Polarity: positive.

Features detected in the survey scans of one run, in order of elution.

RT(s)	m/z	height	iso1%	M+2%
1055	670.618	3.8e1	-	-
1055	145.988	3.8e1	-	-
1055	595.472	1.8e1	-	-
1055	782.719	1.4e1	-	-
1055	513.531	9.6e0	-	-
1056	102.127	3.8e1	-	-
1056	129.991	3.6e1	-	-
1056	459.340	1.8e1	-	-
1056	326.887	1.7e1	-	-
1056	547.381	1.1e1	-	-
1056	720.684	4.0e1	-	-
1056	445.319	3.4e1	-	-
1056	758.698	2.2e1	-	-
1057	704.672	5.3e1	-	-
1057	651.656	4.2e1	-	-
1057	669.610	3.3e1	-	-
1057	473.361	2.4e1	-	-
1057	497.490	1.6e1	-	-
1057	553.543	4.3e1	-	-
1057	712.660	3.7e1	-	-
1057	242.934	1.7e1	-	-
1057	491.431	1.2e1	-	-
1058	623.628	4.4e1	-	-
1058	655.600	3.9e1	-	-
1058	685.435	2.5e1	-	-
1058	645.601	4.8e1	-	-
1058	695.647	3.5e1	-	-
1058	430.920	3.4e1	-	-
1058	520.490	2.5e1	-	-
1058	566.894	1.7e1	-	-
1059	558.500	3.2e1	-	-
1059	627.552	2.6e1	-	-
1059	584.509	2.4e1	-	-
1059	525.507	2.4e1	-	-
1059	563.521	4.9e1	-	-
1059	681.639	4.5e1	-	-
1059	583.595	3.1e1	-	-
1059	520.477	2.9e1	-	-
1059	627.561	2.8e1	-	-
1059	763.529	2.4e1	-	-
1059	738.702	2.2e1	-	-
1059	438.389	1.5e1	-	-
1059	912.788	1.5e1	-	-
1060	540.545	5.1e1	-	-
1060	688.668	4.9e1	-	-
1060	670.615	4.7e1	-	-
1060	903.749	4.5e1	-	-
1060	575.519	4.3e1	-	-
1060	533.476	3.6e1	-	-
1060	677.667	3.5e1	-	-
1060	744.711	3.1e1	-	-
1060	546.504	3.1e1	-	-
1060	571.490	3.3e1	-	-
1060	217.111	3.1e1	-	-
1060	570.582	3.0e1	-	-
1060	519.455	2.9e1	-	-
1060	898.794	2.5e1	-	-
1060	711.658	2.2e1	-	-
1060	102.094	1.8e1	-	-
1061	524.511	4.1e1	-	-
1061	726.672	3.1e1	-	-
1061	746.721	2.7e1	-	-
1061	273.175	2.2e1	-	-
1061	649.452	1.7e1	-	-
1061	702.687	4.3e1	-	-
1062	602.552	5.3e1	-	-
1062	691.682	3.9e1	-	-
1062	613.543	3.2e1	-	-
1062	724.683	3.1e1	-	-
1062	597.612	2.9e1	-	-
1062	484.389	2.5e1	-	-
1062	506.463	2.4e1	-	-
1062	601.534	5.2e1	-	-
1062	304.975	2.1e1	-	-
1062	515.441	1.7e1	-	-
1062	686.443	1.3e1	-	-
1063	661.641	5.1e1	-	-
1063	563.522	4.6e1	-	-
1063	534.498	4.2e1	-	-
1063	669.597	3.8e1	-	-
1063	706.723	3.6e1	-	-
1063	512.523	3.3e1	-	-
1063	569.480	2.5e1	-	-
1063	505.457	2.2e1	-	-
1063	513.527	1.9e1	-	-
1063	764.539	1.8e1	-	-
1063	563.530	5.1e1	-	-
1063	565.546	4.9e1	-	-
1063	535.497	3.7e1	-	-
1063	521.478	3.7e1	-	-
1063	539.530	3.6e1	-	-
1063	533.485	3.1e1	-	-
1063	569.592	2.7e1	-	-
1063	526.424	2.2e1	-	-
1063	665.454	1.4e1	-	-
1064	567.562	4.4e1	-	-
1064	537.515	4.2e1	-	-
1064	642.587	4.1e1	-	-
1064	920.717	3.0e1	-	-
1064	627.567	4.9e1	-	-
